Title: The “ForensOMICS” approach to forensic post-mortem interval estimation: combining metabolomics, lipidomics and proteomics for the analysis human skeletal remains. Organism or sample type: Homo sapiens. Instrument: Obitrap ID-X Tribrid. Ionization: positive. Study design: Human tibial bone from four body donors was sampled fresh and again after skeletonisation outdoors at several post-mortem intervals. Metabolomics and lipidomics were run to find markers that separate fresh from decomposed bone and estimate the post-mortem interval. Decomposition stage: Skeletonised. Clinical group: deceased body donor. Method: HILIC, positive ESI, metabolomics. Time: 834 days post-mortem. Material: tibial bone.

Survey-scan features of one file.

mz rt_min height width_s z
527.9027 2.95 3.2e5 3 -
327.2268 2.95 3.0e5 4 1
755.5288 2.95 2.8e5 3 2
533.3393 2.95 2.3e5 2 -
616.4562 2.95 2.3e5 3 -
633.2717 2.95 2.2e5 4 1
696.4354 2.95 2.0e5 3 -
300.2888 2.95 1.9e5 3 -
349.1836 2.95 1.7e5 3 -
467.3000 2.95 1.4e5 3 2
389.2572 2.95 1.1e5 9 -
445.2873 2.95 1.1e5 3 -
282.1431 2.95 1.0e5 11 -
843.5809 2.95 1.0e5 10 -
126.0909 2.95 9.6e4 3 -
220.1172 2.95 9.4e4 3 -
129.1382 2.95 9.1e4 4 -
534.3861 2.95 9.1e4 19 -
274.2731 2.95 8.8e4 5 -
655.2531 2.95 8.3e4 2 -
154.0858 2.95 8.2e4 4 -
270.1327 2.95 7.7e4 4 -
533.8405 2.95 7.1e4 10 -
310.1752 2.95 6.8e4 4 -
254.1127 2.96 3.9e5 5 -
641.0708 2.96 3.7e5 2 -
792.0591 2.96 3.6e5 2 -
733.5158 2.96 3.5e5 3 -
929.5725 2.96 3.4e5 2 2
328.1858 2.96 3.3e5 3 -
621.3909 2.96 3.3e5 2 -
638.4694 2.96 3.3e5 2 -
326.2316 2.96 3.2e5 5 -
704.5088 2.96 3.0e5 2 -
286.1389 2.96 3.0e5 4 -
660.4822 2.96 2.6e5 3 -
778.0431 2.96 2.6e5 2 -
350.1680 2.96 2.5e5 3 -
401.2137 2.96 2.5e5 2 -
308.1572 2.96 2.4e5 5 -
